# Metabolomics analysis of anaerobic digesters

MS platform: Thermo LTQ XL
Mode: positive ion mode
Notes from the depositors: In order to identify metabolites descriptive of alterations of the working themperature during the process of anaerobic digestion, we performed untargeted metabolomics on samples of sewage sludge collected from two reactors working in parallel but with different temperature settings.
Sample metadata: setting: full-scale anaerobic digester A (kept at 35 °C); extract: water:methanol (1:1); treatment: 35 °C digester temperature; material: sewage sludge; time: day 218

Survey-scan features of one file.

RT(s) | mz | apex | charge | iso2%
791 | 327.068 | 1.1e4 | - | -
791 | 217.104 | 8.5e3 | - | -
792 | 123.091 | 3.2e5 | - | -
792 | 81.987 | 5.2e4 | - | -
792 | 286.107 | 3.4e4 | - | -
792 | 286.123 | 2.8e4 | - | -
792 | 286.131 | 1.1e4 | - | -
793 | 192.141 | 1.3e5 | 1 | -
793 | 96.921 | 2.3e4 | - | -
793 | 158.983 | 8.8e3 | - | -
793 | 165.109 | 3.7e5 | - | -
793 | 151.096 | 1.6e4 | - | -
793 | 256.939 | 1.1e4 | - | -
793 | 149.117 | 1.1e4 | - | -
793 | 370.295 | 9.3e3 | - | -
794 | 466.623 | 1.1e4 | - | -
794 | 305.087 | 9.3e3 | - | -
794 | 163.132 | 9.2e3 | - | -
795 | 112.896 | 2.3e4 | - | -
795 | 391.284 | 1.3e4 | - | -
796 | 60.045 | 9.8e3 | - | -
796 | 330.077 | 7.6e3 | - | -
797 | 164.106 | 9.4e4 | - | -
797 | 286.128 | 1.5e4 | - | -
797 | 164.097 | 1.5e4 | - | -
797 | 202.969 | 1.1e4 | - | -
799 | 130.159 | 2.7e5 | - | -
799 | 112.895 | 2.5e4 | - | -
799 | 324.075 | 1.0e4 | - | -
799 | 263.178 | 8.6e3 | - | -
800 | 158.996 | 1.1e5 | - | -
800 | 96.921 | 1.3e4 | - | -
801 | 98.975 | 3.3e4 | - | -
801 | 523.302 | 1.1e4 | - | -
801 | 207.159 | 8.8e3 | - | -
801 | 146.094 | 2.9e4 | - | -
801 | 286.107 | 2.5e4 | - | -
801 | 98.974 | 2.1e4 | - | -
801 | 324.062 | 1.3e4 | - | -
801 | 64.017 | 1.0e4 | - | -
802 | 200.018 | 2.0e4 | - | -
803 | 338.967 | 5.8e4 | - | -
803 | 183.047 | 4.2e4 | - | -
803 | 309.099 | 3.1e4 | - | -
803 | 200.019 | 2.7e4 | - | -
803 | 158.984 | 1.4e4 | - | -
803 | 59.061 | 1.3e4 | - | -
803 | 79.990 | 1.1e4 | - | -
803 | 436.944 | 1.0e4 | - | -
803 | 507.328 | 9.8e3 | - | -
804 | 222.005 | 5.3e4 | 1 | -
804 | 305.087 | 1.9e4 | - | -
804 | 200.014 | 1.1e4 | - | -
804 | 261.130 | 1.1e4 | - | -
804 | 122.964 | 8.2e3 | - | -
804 | 199.941 | 7.5e3 | - | -
805 | 384.081 | 4.5e4 | - | -
805 | 158.986 | 1.6e4 | - | -
805 | 298.994 | 1.6e4 | - | -
805 | 474.974 | 1.4e4 | - | -
806 | 158.012 | 1.6e5 | - | -
806 | 240.999 | 6.6e4 | - | -
806 | 81.987 | 5.3e4 | - | -
806 | 320.978 | 8.0e3 | - | -
807 | 131.117 | 8.2e4 | - | -
807 | 146.099 | 1.4e4 | - | -
807 | 207.158 | 1.1e4 | - | -
807 | 114.091 | 1.1e4 | - | -
807 | 183.548 | 1.1e4 | - | -
807 | 199.180 | 9.7e3 | - | -
808 | 180.978 | 1.7e5 | - | -
808 | 325.073 | 4.0e4 | - | -
808 | 286.096 | 9.1e3 | - | -
808 | 458.347 | 8.7e3 | - | -
808 | 284.085 | 8.2e3 | - | -
809 | 200.028 | 2.6e4 | - | -
809 | 164.106 | 7.0e4 | - | -
809 | 105.042 | 1.9e4 | - | -
809 | 192.052 | 1.6e4 | - | -
809 | 288.119 | 1.5e4 | - | -
809 | 200.042 | 9.7e3 | - | -
809 | 320.523 | 9.7e3 | - | -
809 | 256.948 | 8.3e3 | - | -
810 | 268.102 | 1.8e4 | - | -
810 | 474.974 | 1.7e4 | - | -
810 | 257.967 | 9.7e3 | - | -
811 | 197.955 | 9.7e3 | - | -
812 | 242.087 | 2.5e4 | - | -
812 | 181.031 | 9.4e3 | - | -
812 | 60.045 | 7.9e3 | - | -
813 | 262.981 | 2.0e4 | - | -
813 | 222.152 | 1.0e4 | - | -
814 | 104.107 | 2.3e4 | - | -
814 | 143.994 | 1.0e4 | - | -
814 | 200.063 | 8.4e3 | - | -
814 | 82.026 | 7.9e3 | - | -
815 | 384.082 | 4.2e4 | - | -
815 | 310.093 | 1.6e4 | - | -
815 | 112.895 | 1.6e4 | - | -
815 | 139.988 | 8.2e3 | - | -
816 | 414.953 | 3.4e4 | - | -
816 | 325.072 | 3.2e4 | - | -
816 | 81.520 | 1.7e4 | - | -
816 | 177.007 | 1.1e4 | - | -
816 | 139.991 | 1.0e4 | - | -
816 | 256.952 | 9.4e3 | - | -
818 | 166.106 | 2.4e5 | - | -
818 | 198.950 | 1.5e4 | - | -
818 | 193.143 | 1.2e4 | - | -
818 | 83.060 | 7.9e3 | - | -
819 | 218.943 | 8.6e3 | - | -
820 | 158.996 | 3.6e5 | - | -
820 | 123.091 | 3.6e5 | - | -
820 | 98.975 | 3.5e4 | - | -
820 | 118.086 | 2.1e4 | - | -
821 | 146.099 | 1.5e4 | - | -
821 | 192.544 | 1.2e4 | - | -
823 | 325.072 | 3.4e4 | - | -
823 | 146.980 | 1.2e4 | - | -
823 | 99.091 | 9.4e3 | - | -
823 | 124.095 | 9.2e3 | - | -
824 | 98.975 | 4.4e4 | - | -
824 | 164.140 | 1.7e4 | - | -
824 | 100.112 | 7.8e3 | - | -
826 | 164.171 | 2.7e4 | - | -
826 | 241.528 | 2.6e4 | - | -
826 | 370.295 | 1.2e4 | - | -
826 | 277.477 | 1.1e4 | - | -
826 | 123.091 | 3.7e5 | - | -
826 | 77.071 | 1.9e4 | - | -
826 | 307.488 | 1.6e4 | - | -
826 | 309.098 | 1.6e4 | - | -
826 | 61.047 | 1.5e4 | - | -
826 | 324.062 | 1.5e4 | - | -
827 | 199.039 | 2.0e5 | 1 | -
827 | 240.015 | 1.6e4 | - | -
827 | 175.001 | 1.3e4 | - | -
827 | 191.022 | 1.1e4 | - | -
828 | 301.984 | 7.6e3 | - | -
829 | 158.996 | 3.6e5 | - | -
829 | 326.066 | 2.7e4 | - | -
829 | 81.520 | 1.6e4 | - | -
829 | 164.122 | 1.2e4 | - | -
829 | 79.990 | 9.2e3 | - | -
830 | 164.079 | 1.5e4 | - | -
830 | 146.099 | 1.4e4 | - | -
831 | 391.283 | 1.5e4 | - | -
831 | 267.171 | 1.1e4 | - | -
831 | 324.061 | 1.1e4 | - | -
831 | 164.093 | 1.1e4 | - | -
831 | 261.047 | 9.6e3 | - | -
831 | 112.896 | 8.4e3 | - | -
832 | 98.975 | 2.1e4 | - | -
832 | 167.110 | 1.5e4 | - | -
832 | 168.122 | 8.8e3 | - | -
833 | 151.096 | 1.2e4 | - | -
834 | 164.100 | 1.5e4 | - | -
834 | 197.955 | 1.2e4 | - | -
834 | 157.974 | 1.1e4 | - | -
834 | 260.196 | 9.8e3 | - | -
834 | 139.988 | 1.1e4 | - | -
835 | 200.029 | 1.4e4 | - | -
835 | 164.122 | 1.4e4 | - | -
835 | 198.950 | 1.1e4 | - | -
836 | 165.109 | 3.5e5 | 1 | -
836 | 164.114 | 5.2e4 | - | -
836 | 164.079 | 1.8e4 | - | -
836 | 274.273 | 8.7e3 | - | -
836 | 98.000 | 8.2e3 | - | -
836 | 201.020 | 7.9e3 | - | -
837 | 136.940 | 8.7e4 | - | -
837 | 199.001 | 4.6e4 | - | -
837 | 325.073 | 3.7e4 | - | -
838 | 164.106 | 9.4e4 | - | -
838 | 256.939 | 2.2e4 | - | -
838 | 112.895 | 1.6e4 | - | -
838 | 158.985 | 1.5e4 | - | -
838 | 269.100 | 1.3e4 | - | -
838 | 143.994 | 9.0e3 | - | -
838 | 77.004 | 8.0e3 | - | -
839 | 74.096 | 1.6e5 | - | -
839 | 198.185 | 2.6e4 | - | -
840 | 158.996 | 3.6e5 | - | -
840 | 123.091 | 3.3e5 | - | -
840 | 414.953 | 3.3e4 | - | -
840 | 139.990 | 1.1e4 | - | -
840 | 191.022 | 1.0e4 | - | -
840 | 306.263 | 1.0e4 | - | -
841 | 164.106 | 8.6e4 | - | -
841 | 98.975 | 3.7e4 | - | -
841 | 124.087 | 1.0e4 | - | -
842 | 286.120 | 3.1e4 | - | -
842 | 158.985 | 1.9e4 | - | -
842 | 163.133 | 1.5e4 | - | -
842 | 164.099 | 1.4e4 | - | -
842 | 96.921 | 1.3e4 | - | -
842 | 256.946 | 1.3e4 | - | -
842 | 81.987 | 4.6e4 | - | -
842 | 200.996 | 2.1e4 | - | -
842 | 218.996 | 1.9e4 | - | -
842 | 391.284 | 1.7e4 | - | -
842 | 114.091 | 1.3e4 | - | -
842 | 356.472 | 1.1e4 | - | -
842 | 159.999 | 1.1e4 | - | -
843 | 358.012 | 1.5e4 | - | -
843 | 207.159 | 1.5e4 | - | -
843 | 507.328 | 1.1e4 | - | -
843 | 138.938 | 1.1e4 | - | -
845 | 357.989 | 8.1e3 | - | -
845 | 237.944 | 7.9e3 | - | -
846 | 114.091 | 1.8e4 | - | -
846 | 82.970 | 8.0e3 | - | -
847 | 194.588 | 1.1e4 | - | -
848 | 98.975 | 2.5e4 | - | -
848 | 105.042 | 2.0e4 | - | -
848 | 277.477 | 1.0e4 | - | -
848 | 197.955 | 9.2e3 | - | -
849 | 165.109 | 3.8e5 | - | -
849 | 164.106 | 1.3e5 | - | -
849 | 354.941 | 4.8e4 | - | -
849 | 101.071 | 4.7e4 | - | -
849 | 200.018 | 4.4e4 | - | -
849 | 200.028 | 3.0e4 | - | -
849 | 286.105 | 3.0e4 | - | -
849 | 286.108 | 2.7e4 | - | -
849 | 286.121 | 2.1e4 | - | -
849 | 118.086 | 1.8e4 | - | -
849 | 325.069 | 1.4e4 | - | -
849 | 83.060 | 1.1e4 | - | -
849 | 286.100 | 8.8e3 | - | -
849 | 82.026 | 8.0e3 | - | -
850 | 414.321 | 1.8e4 | - | -
850 | 288.117 | 1.7e4 | - | -
852 | 118.086 | 2.4e4 | - | -
852 | 298.994 | 1.3e4 | - | -
852 | 305.087 | 1.3e4 | - | -
852 | 309.099 | 1.1e4 | - | -
852 | 213.934 | 7.8e3 | - | -
853 | 192.052 | 1.3e4 | - | -
853 | 192.544 | 9.1e3 | - | -
854 | 164.097 | 1.2e4 | - | -
855 | 158.996 | 3.5e5 | - | -
855 | 98.975 | 2.9e4 | - | -
855 | 166.116 | 1.2e4 | - | -
855 | 340.962 | 1.1e4 | - | -
856 | 165.109 | 3.4e5 | - | -
856 | 164.107 | 1.0e5 | - | -
856 | 164.079 | 1.7e4 | - | -
856 | 278.951 | 1.6e4 | - | -
856 | 268.103 | 1.3e4 | - | -
856 | 225.021 | 1.2e4 | - | -
856 | 193.142 | 1.1e4 | - | -
856 | 217.105 | 7.6e3 | - | -
857 | 142.034 | 1.1e5 | - | -
857 | 206.027 | 1.8e4 | - | -
858 | 202.056 | 3.0e5 | 1 | -
858 | 201.072 | 1.4e5 | - | -
858 | 185.046 | 1.4e5 | 1 | -
858 | 301.008 | 1.3e5 | - | -
858 | 266.036 | 8.5e4 | 1 | 38
858 | 124.024 | 8.4e4 | 1 | 20
858 | 338.963 | 4.7e4 | - | -
858 | 307.062 | 3.9e4 | 1 | -
858 | 143.018 | 3.3e4 | - | -
858 | 322.990 | 2.8e4 | - | -
858 | 303.005 | 1.8e4 | - | -
858 | 285.030 | 1.8e4 | - | -
858 | 244.066 | 1.7e4 | - | -
858 | 286.044 | 1.5e4 | - | -
858 | 258.013 | 1.3e4 | - | -
858 | 225.072 | 5.0e4 | - | -
858 | 382.998 | 2.3e4 | - | -
858 | 307.012 | 1.6e4 | - | -
858 | 326.057 | 1.6e4 | - | -
858 | 144.032 | 1.4e4 | - | -
858 | 222.001 | 1.0e4 | - | -
858 | 242.544 | 8.7e3 | - | -
859 | 300.024 | 5.1e4 | - | -
859 | 203.040 | 4.9e4 | - | -
859 | 240.986 | 3.8e4 | - | -
859 | 175.118 | 2.4e4 | - | -
859 | 180.974 | 2.3e4 | - | -
859 | 203.069 | 1.5e4 | - | -
860 | 282.013 | 1.9e5 | 1 | -
860 | 284.046 | 3.6e4 | - | -
860 | 143.008 | 9.9e3 | - | -
861 | 458.997 | 2.0e4 | - | -
861 | 262.978 | 1.5e4 | - | -
861 | 143.035 | 1.3e4 | - | -
861 | 243.083 | 8.7e3 | - | -
862 | 185.058 | 6.3e4 | - | -
862 | 184.062 | 5.8e4 | 1 | -
862 | 204.053 | 2.9e4 | - | -
862 | 166.054 | 2.6e4 | - | -
862 | 368.104 | 2.6e4 | - | -
862 | 184.041 | 1.6e4 | - | -
862 | 167.110 | 1.5e4 | - | -
862 | 98.000 | 1.3e4 | - | -
862 | 243.287 | 8.3e3 | - | -
863 | 326.067 | 2.4e4 | - | -
863 | 302.008 | 1.6e4 | - | -
863 | 202.072 | 1.5e4 | - | -
863 | 107.031 | 1.3e4 | - | -
863 | 370.295 | 1.1e4 | - | -
863 | 160.045 | 1.1e4 | - | -
863 | 155.154 | 1.0e4 | - | -
864 | 398.976 | 3.3e4 | - | -
864 | 309.060 | 1.1e4 | - | -
864 | 523.302 | 1.1e4 | - | -
864 | 458.347 | 1.0e4 | - | -
864 | 164.092 | 8.1e3 | - | -
865 | 101.071 | 4.3e4 | - | -
865 | 284.011 | 2.7e4 | - | -
865 | 124.013 | 1.3e4 | - | -
865 | 283.017 | 1.1e4 | - | -
865 | 77.004 | 9.3e3 | - | -
866 | 164.106 | 8.1e4 | - | -
866 | 164.119 | 1.8e4 | - | -
866 | 114.091 | 1.7e4 | - | -
866 | 241.528 | 1.4e4 | - | -
866 | 142.023 | 8.2e3 | - | -
867 | 305.087 | 9.5e3 | - | -
868 | 158.012 | 2.1e5 | - | -
868 | 164.140 | 2.1e4 | - | -
868 | 286.105 | 1.5e4 | - | -
868 | 391.284 | 1.1e4 | - | -
868 | 112.895 | 8.8e3 | - | -
870 | 164.113 | 8.2e4 | - | -
870 | 200.029 | 2.2e4 | - | -
870 | 268.098 | 2.1e4 | - | -
870 | 268.103 | 1.4e4 | - | -
870 | 326.067 | 1.2e4 | - | -
871 | 287.117 | 1.0e5 | - | -
871 | 200.017 | 3.3e4 | - | -
871 | 208.557 | 2.5e4 | - | -
871 | 118.086 | 1.5e4 | - | -
872 | 183.047 | 5.0e4 | - | -
873 | 98.975 | 5.5e4 | - | -
873 | 342.034 | 2.3e4 | - | -
873 | 262.041 | 1.4e4 | - | -
873 | 166.116 | 1.0e4 | - | -
873 | 286.123 | 8.8e3 | - | -
874 | 200.018 | 4.4e4 | - | -
874 | 198.950 | 2.1e4 | - | -
874 | 185.021 | 1.4e4 | - | -
874 | 193.143 | 1.0e4 | - | -
874 | 99.531 | 9.4e3 | - | -
874 | 141.005 | 2.9e4 | - | -
874 | 98.974 | 2.6e4 | - | -
874 | 261.047 | 1.9e4 | - | -
874 | 191.022 | 1.6e4 | - | -
874 | 458.348 | 1.4e4 | - | -
874 | 200.996 | 1.1e4 | - | -
874 | 163.132 | 8.5e3 | - | -
874 | 207.159 | 7.7e3 | - | -
875 | 158.012 | 3.7e5 | - | -
875 | 365.477 | 8.2e3 | - | -
876 | 317.989 | 3.5e4 | - | -
876 | 192.544 | 1.7e4 | - | -
876 | 86.517 | 1.6e4 | - | -
876 | 183.549 | 1.3e4 | - | -
876 | 199.982 | 1.2e4 | - | -
877 | 241.049 | 7.7e4 | - | -
877 | 474.974 | 3.5e4 | - | -
877 | 107.031 | 3.3e4 | - | -
877 | 572.941 | 2.2e4 | - | -
877 | 200.009 | 1.4e4 | - | -
877 | 240.015 | 1.1e4 | - | -
877 | 117.113 | 7.9e3 | - | -
878 | 204.015 | 8.8e4 | - | -
878 | 384.082 | 4.0e4 | - | -
878 | 305.087 | 1.9e4 | - | -
878 | 301.984 | 1.7e4 | - | -
878 | 201.020 | 1.6e4 | - | -
878 | 66.149 | 1.4e4 | - | -
878 | 203.031 | 1.2e4 | - | -
878 | 386.482 | 1.1e4 | - | -
878 | 473.990 | 1.1e4 | - | -
878 | 198.483 | 1.0e4 | - | -
878 | 255.941 | 8.8e3 | - | -
878 | 211.507 | 7.9e3 | - | -
879 | 414.953 | 9.6e4 | - | -
879 | 354.941 | 9.6e4 | - | -
879 | 241.528 | 4.0e4 | - | -
879 | 90.525 | 3.9e4 | - | -
879 | 307.488 | 3.3e4 | - | -
879 | 165.965 | 1.3e4 | - | -
879 | 502.373 | 1.3e4 | - | -
879 | 164.127 | 9.5e3 | - | -
879 | 303.068 | 9.4e3 | - | -
879 | 158.992 | 9.1e3 | - | -
880 | 260.044 | 1.9e5 | - | -
880 | 256.973 | 8.7e4 | - | -
880 | 164.103 | 4.2e4 | - | -
880 | 77.071 | 2.1e4 | - | -
880 | 158.984 | 2.0e4 | - | -
880 | 356.973 | 1.1e4 | - | -
880 | 194.586 | 7.9e3 | - | -
881 | 377.007 | 5.5e4 | - | -
881 | 358.012 | 3.9e4 | - | -
